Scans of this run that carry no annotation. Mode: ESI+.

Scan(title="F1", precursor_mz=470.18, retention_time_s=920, ms2=[(452.97, 100), (434.81, 61), (259.07, 40), (337.01, 39), (319.08, 38), (355.14, 23), (452.22, 14), (277.07, 9), (433.96, 8), (318.42, 7), (217.12, 6), (375.27, 6), (159.03, 5), (199.11, 4)])

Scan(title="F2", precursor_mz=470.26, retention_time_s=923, ms2=[(452.97, 100), (434.87, 57), (318.93, 53), (337.02, 44), (259.15, 40), (452.33, 29), (355.08, 25), (434.16, 15), (277.13, 8), (217.12, 6), (375.16, 6), (199.22, 4), (159.01, 4)])

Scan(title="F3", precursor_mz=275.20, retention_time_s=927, ms2=[(219.11, 100), (257.26, 53), (159.00, 20), (239.19, 16), (146.98, 15), (203.07, 13), (145.04, 11), (201.17, 10), (173.08, 8), (185.10, 8), (133.01, 7), (118.95, 6), (229.19, 6), (149.04, 5), (171.12, 5), (104.87, 5), (161.04, 5), (197.17, 4), (183.04, 4), (130.92, 4), (215.18, 4), (156.96, 3)])

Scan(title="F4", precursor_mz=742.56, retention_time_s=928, ms2=[(675.51, 100), (657.49, 67), (449.43, 13), (639.64, 10), (461.45, 5), (689.51, 4)])

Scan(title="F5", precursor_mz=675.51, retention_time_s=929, ms2=[(657.53, 100), (639.56, 30), (449.31, 12), (621.62, 12), (461.44, 7), (515.41, 5), (265.24, 5), (405.39, 4), (513.46, 3)])

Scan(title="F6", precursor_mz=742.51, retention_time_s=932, ms2=[(675.50, 100), (657.49, 68), (449.42, 12), (639.51, 11), (689.48, 4), (461.43, 4)])

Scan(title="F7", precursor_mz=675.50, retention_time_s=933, ms2=[(657.53, 100), (639.53, 27), (621.56, 11), (449.46, 10), (461.41, 8), (515.53, 7), (265.17, 5), (603.64, 4), (405.38, 4), (497.50, 3)])

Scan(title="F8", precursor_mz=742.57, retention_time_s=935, ms2=[(675.46, 100), (657.50, 67), (449.40, 13), (639.46, 12), (461.39, 4), (689.53, 3), (707.34, 3)])

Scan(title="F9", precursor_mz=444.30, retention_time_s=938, ms2=[(311.28, 100), (271.26, 99), (393.32, 88), (391.39, 59), (275.24, 47), (375.33, 37), (351.27, 25), (408.36, 23), (333.32, 20), (349.30, 17), (426.36, 17), (257.17, 16), (227.09, 14), (199.04, 12), (217.22, 10), (409.34, 10), (239.21, 10), (291.20, 10), (325.31, 9), (145.01, 9), (229.18, 7), (365.39, 7), (159.04, 6), (131.01, 6), (287.24, 6), (171.13, 6), (328.28, 5), (157.01, 5)])

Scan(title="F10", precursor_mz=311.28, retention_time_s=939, ms2=[(195.03, 100), (149.05, 25), (158.99, 17), (133.00, 17), (177.02, 16), (135.09, 12), (106.95, 7), (120.99, 6), (130.98, 5), (212.98, 4), (116.81, 4), (118.84, 3), (90.81, 3)])

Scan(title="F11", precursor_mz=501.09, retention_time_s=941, ms2=[(353.20, 100), (483.26, 48), (233.07, 35), (293.16, 27), (275.06, 17), (215.15, 15), (251.21, 14), (335.06, 14), (482.65, 14), (175.12, 8), (217.04, 6), (173.05, 5), (187.11, 5), (277.12, 5), (440.40, 5), (441.28, 4), (206.07, 3)])

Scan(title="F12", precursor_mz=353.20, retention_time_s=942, ms2=[(233.05, 100), (293.19, 53), (275.10, 26), (215.15, 20), (251.15, 18), (187.10, 6), (173.09, 4), (157.10, 4), (217.17, 3), (205.09, 3)])

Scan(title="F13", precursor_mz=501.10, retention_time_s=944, ms2=[(353.20, 100), (293.16, 66), (483.07, 62), (233.10, 38), (215.08, 17), (275.14, 14), (251.19, 13), (335.10, 12), (383.13, 11), (441.15, 11), (175.00, 9), (173.03, 6), (217.01, 5), (323.27, 4), (156.94, 4), (365.23, 4), (235.21, 3), (205.07, 3), (187.11, 3)])

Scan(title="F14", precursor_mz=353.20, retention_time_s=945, ms2=[(293.23, 100), (233.12, 34), (275.19, 15), (215.11, 12), (251.21, 10)])

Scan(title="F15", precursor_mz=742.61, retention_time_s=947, ms2=[(675.47, 100), (657.49, 68), (449.38, 12), (639.52, 10), (689.40, 3)])

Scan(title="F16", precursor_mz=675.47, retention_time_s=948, ms2=[(657.55, 100), (639.50, 32), (621.62, 12), (449.38, 12), (515.51, 6), (461.45, 6), (265.22, 6), (405.30, 5), (497.43, 3)])

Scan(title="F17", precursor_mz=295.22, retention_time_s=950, ms2=[(217.11, 100), (235.11, 45), (277.19, 17), (175.06, 3)])

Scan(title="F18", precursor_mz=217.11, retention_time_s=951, ms2=[(160.98, 100), (175.03, 80), (189.13, 32), (199.13, 29), (156.96, 10), (147.03, 5), (159.05, 3)])

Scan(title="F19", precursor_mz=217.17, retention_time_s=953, ms2=[(160.99, 100), (189.12, 20), (175.09, 18), (199.14, 8), (147.01, 7), (173.08, 3)])

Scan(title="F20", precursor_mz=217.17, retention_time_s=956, ms2=[(160.96, 100), (189.11, 22), (174.99, 18), (199.05, 7), (146.94, 7), (157.08, 4)])

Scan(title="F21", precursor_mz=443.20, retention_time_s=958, ms2=[(295.17, 100), (277.20, 88), (217.16, 42), (425.12, 28), (235.13, 25), (383.22, 22), (156.93, 5), (365.21, 5), (199.13, 5), (161.06, 5), (177.08, 5), (253.15, 3)])

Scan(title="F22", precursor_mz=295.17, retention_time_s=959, ms2=[(277.21, 100), (217.19, 19), (235.17, 18), (160.96, 4), (253.22, 4)])

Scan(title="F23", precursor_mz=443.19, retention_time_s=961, ms2=[(295.20, 100), (277.11, 96), (217.07, 45), (425.09, 30), (235.09, 26), (383.21, 20), (161.03, 6), (199.12, 5), (365.24, 5), (177.01, 4), (253.22, 3), (157.02, 3), (259.12, 3)])

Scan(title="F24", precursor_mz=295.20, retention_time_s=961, ms2=[(277.25, 100), (217.16, 20), (235.16, 18), (253.22, 6), (161.05, 3)])

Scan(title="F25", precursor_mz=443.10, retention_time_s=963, ms2=[(295.11, 100), (277.20, 97), (217.12, 45), (425.13, 31), (235.12, 27), (383.15, 19), (161.05, 6), (253.21, 5), (177.04, 5), (365.19, 5), (199.12, 5), (156.96, 4), (259.14, 3), (159.06, 3)])

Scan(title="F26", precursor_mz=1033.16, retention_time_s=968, ms2=[(711.56, 100), (715.58, 99), (1032.88, 72), (729.70, 26), (697.60, 23), (983.67, 9), (735.99, 8), (693.72, 8), (903.19, 7), (603.77, 6), (988.91, 6), (739.79, 6), (1015.86, 6), (734.84, 5), (917.72, 4), (675.41, 4), (649.75, 4), (1014.80, 3), (375.51, 3), (745.67, 3)])

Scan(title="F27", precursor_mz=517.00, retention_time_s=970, ms2=[(474.10, 100), (352.14, 89), (456.20, 75), (214.14, 68), (213.05, 67), (292.15, 64), (172.95, 60), (232.07, 52), (175.09, 50), (215.07, 44), (231.09, 44), (291.15, 43), (274.07, 43), (351.13, 42), (174.02, 37), (404.40, 37), (396.19, 29), (334.16, 28), (273.04, 25), (293.21, 24), (395.31, 24), (394.23, 22), (233.15, 22), (403.54, 19), (275.19, 19), (471.38, 18), (353.22, 18), (457.22, 18)])

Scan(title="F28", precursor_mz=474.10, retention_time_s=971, ms2=[(352.14, 100), (351.12, 54), (292.11, 43), (232.07, 27), (291.05, 21), (274.27, 14), (231.11, 13), (335.91, 13), (456.45, 10), (414.44, 7), (173.14, 6), (162.19, 6), (233.95, 5), (260.99, 5), (173.97, 5), (371.83, 4), (309.20, 4), (354.12, 4), (203.35, 4), (309.97, 4)])

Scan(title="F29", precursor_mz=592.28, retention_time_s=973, ms2=[(515.15, 100), (393.17, 95), (453.04, 65), (351.20, 47), (473.12, 28), (575.11, 22), (291.12, 13), (231.18, 11), (455.25, 10), (333.14, 9), (213.09, 8), (335.17, 7), (255.18, 6), (273.08, 6), (315.11, 4), (411.05, 4), (395.22, 4), (173.04, 3)])

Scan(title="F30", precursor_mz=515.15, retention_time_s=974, ms2=[(351.19, 100), (213.03, 96), (473.10, 84), (291.14, 75), (231.15, 75), (173.03, 66), (455.19, 56), (273.05, 55), (395.28, 38), (333.07, 26), (413.28, 21), (335.31, 21), (393.21, 19), (232.99, 16), (191.21, 14), (185.10, 13), (295.11, 12), (203.17, 9), (315.31, 8), (337.23, 7), (245.03, 7), (219.27, 6), (249.20, 6), (309.17, 6), (144.89, 5), (353.00, 5), (155.09, 5), (171.08, 5)])

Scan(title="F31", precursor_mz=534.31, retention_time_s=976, ms2=[(395.27, 100), (335.15, 89), (457.24, 36), (215.07, 18), (293.17, 16), (275.10, 9), (233.15, 7), (394.62, 7), (170.98, 6), (257.18, 6), (415.18, 5), (197.05, 4), (377.23, 4), (157.01, 4), (517.06, 3), (397.19, 3)])

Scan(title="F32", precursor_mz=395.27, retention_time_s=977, ms2=[(335.22, 100), (293.17, 32), (235.09, 18), (275.13, 17), (215.20, 15), (233.09, 10), (175.00, 10), (171.04, 9), (157.05, 5), (217.04, 3), (257.21, 3)])

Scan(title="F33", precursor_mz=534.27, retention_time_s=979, ms2=[(335.21, 100), (395.08, 62), (457.11, 50), (215.11, 17), (293.09, 16), (275.02, 8), (171.08, 6), (233.11, 6), (377.13, 5), (156.92, 5), (397.23, 4), (257.15, 4), (197.09, 4), (517.04, 4)])

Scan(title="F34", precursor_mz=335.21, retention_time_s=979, ms2=[(215.01, 100), (157.07, 88), (171.00, 56), (233.12, 42), (275.10, 36), (293.16, 34), (257.20, 14), (187.08, 13), (197.16, 13), (185.03, 12), (201.14, 8), (172.98, 6), (216.99, 6), (142.93, 5), (175.09, 4)])

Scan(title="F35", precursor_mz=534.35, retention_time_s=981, ms2=[(457.17, 100), (335.17, 27), (395.08, 17), (439.06, 6), (215.14, 5), (277.07, 5), (275.17, 4), (197.13, 3)])

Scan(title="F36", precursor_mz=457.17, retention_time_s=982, ms2=[(215.07, 100), (156.99, 72), (275.18, 65), (337.19, 48), (397.17, 43), (217.04, 27), (335.22, 21), (233.08, 21), (175.01, 19), (187.08, 14), (293.22, 14), (415.12, 14), (142.01, 12), (279.19, 12), (197.15, 9), (173.06, 9), (339.27, 9), (355.20, 6), (257.25, 6), (140.95, 5), (145.01, 5), (319.16, 5), (162.94, 4)])

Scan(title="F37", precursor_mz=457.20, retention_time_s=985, ms2=[(215.18, 100), (157.04, 73), (275.19, 69), (337.18, 43), (397.22, 39), (217.02, 28), (233.12, 21), (335.15, 19), (187.15, 15), (175.08, 15), (415.30, 13), (141.98, 9), (197.10, 9), (279.04, 8), (293.24, 8), (257.22, 6), (173.14, 6), (162.93, 5), (355.35, 5), (339.31, 5), (185.17, 4), (141.03, 4), (319.25, 3), (379.30, 3)])

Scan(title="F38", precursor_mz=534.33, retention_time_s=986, ms2=[(457.20, 100), (335.15, 16), (395.10, 11), (277.05, 6), (439.25, 5), (317.13, 5), (197.11, 4), (217.15, 3)])

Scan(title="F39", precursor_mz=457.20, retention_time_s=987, ms2=[(215.12, 100), (156.96, 70), (275.12, 61), (337.28, 40), (397.22, 37), (216.93, 36), (233.18, 23), (335.26, 22), (187.13, 18), (175.09, 14), (197.18, 12), (293.19, 10), (415.25, 10), (279.16, 8), (257.08, 8), (142.00, 7), (172.93, 5), (319.24, 5), (339.19, 4), (163.00, 4), (379.18, 4), (171.08, 4), (144.99, 3), (154.94, 3), (355.25, 3)])

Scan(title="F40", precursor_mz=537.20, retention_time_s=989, ms2=[(519.17, 100), (355.21, 39), (415.23, 28), (233.19, 12), (397.09, 10), (215.16, 8), (337.18, 5), (174.97, 5)])

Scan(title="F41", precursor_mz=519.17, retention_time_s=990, ms2=[(215.15, 100), (355.21, 64), (397.16, 56), (337.23, 54), (459.26, 22), (279.21, 21), (197.02, 20), (477.01, 18), (295.24, 13), (257.17, 10), (175.07, 10), (233.15, 10), (156.95, 9), (173.03, 7), (253.20, 6), (189.02, 4), (319.18, 4), (191.01, 3)])

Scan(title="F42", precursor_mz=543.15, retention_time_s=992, ms2=[(525.25, 100), (335.17, 75), (465.27, 37), (395.13, 22), (524.60, 15), (215.18, 12), (275.22, 9), (257.18, 7), (377.22, 5), (483.20, 3), (173.08, 3)])

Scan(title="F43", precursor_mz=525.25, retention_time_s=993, ms2=[(465.18, 100), (215.08, 84), (335.20, 47), (257.14, 39), (173.05, 27), (377.23, 14), (275.13, 11), (405.22, 8), (197.13, 6), (293.18, 5)])

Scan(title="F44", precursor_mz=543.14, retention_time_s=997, ms2=[(525.22, 100), (335.24, 81), (465.28, 33), (395.14, 21), (215.09, 13), (524.49, 9), (275.23, 7), (257.08, 7), (377.10, 5), (317.00, 3), (483.38, 3)])

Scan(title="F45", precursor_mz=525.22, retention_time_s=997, ms2=[(465.31, 100), (215.08, 80), (257.07, 52), (335.25, 41), (173.04, 26), (377.13, 17), (405.19, 10), (275.23, 8), (317.03, 6), (423.11, 6), (197.19, 4), (293.18, 4)])

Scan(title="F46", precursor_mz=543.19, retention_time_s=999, ms2=[(525.09, 100), (335.15, 61), (465.21, 25), (395.05, 17), (215.06, 10), (275.02, 5), (257.19, 5), (377.11, 3)])

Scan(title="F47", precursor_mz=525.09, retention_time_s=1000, ms2=[(465.24, 100), (215.13, 79), (335.20, 38), (257.16, 33), (172.99, 28), (377.07, 13), (274.99, 8), (405.24, 7), (197.10, 5), (317.08, 5), (379.34, 4), (423.29, 3), (345.31, 3), (293.26, 3)])

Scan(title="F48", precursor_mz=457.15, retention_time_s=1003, ms2=[(215.06, 100), (397.13, 30), (279.20, 29), (233.19, 24), (293.13, 21), (337.23, 17), (156.96, 16), (204.98, 15), (217.00, 13), (175.07, 13), (197.13, 13), (275.17, 12), (173.07, 10), (415.12, 8), (335.16, 7), (339.05, 6), (319.29, 5), (257.12, 4), (163.06, 3), (191.10, 3), (274.57, 3)])

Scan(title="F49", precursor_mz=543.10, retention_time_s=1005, ms2=[(395.17, 100), (525.24, 54), (335.24, 35), (293.22, 16), (483.35, 12), (465.25, 11), (215.15, 10), (175.06, 10), (275.19, 9), (235.14, 8), (233.13, 7), (217.02, 6), (526.43, 5), (257.24, 4), (524.50, 3)])

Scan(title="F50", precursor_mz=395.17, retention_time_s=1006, ms2=[(293.13, 100), (235.12, 50), (175.06, 36), (335.27, 34), (275.12, 28), (233.06, 18), (353.03, 13), (217.13, 12), (215.10, 11), (257.18, 4), (157.00, 4), (377.27, 4), (197.02, 3), (193.14, 3)])

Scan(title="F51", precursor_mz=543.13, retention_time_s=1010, ms2=[(395.25, 100), (525.21, 37), (465.28, 19), (483.29, 18), (335.27, 13), (174.97, 12), (293.25, 12), (235.13, 9), (215.13, 8), (233.16, 8), (275.09, 6), (217.00, 5), (257.05, 4), (352.94, 3)])

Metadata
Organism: Celastrus orbiculatus
Acquired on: Thermo LTQ
Project: 20200424 Celastrace orbiculatus CBNU
Repository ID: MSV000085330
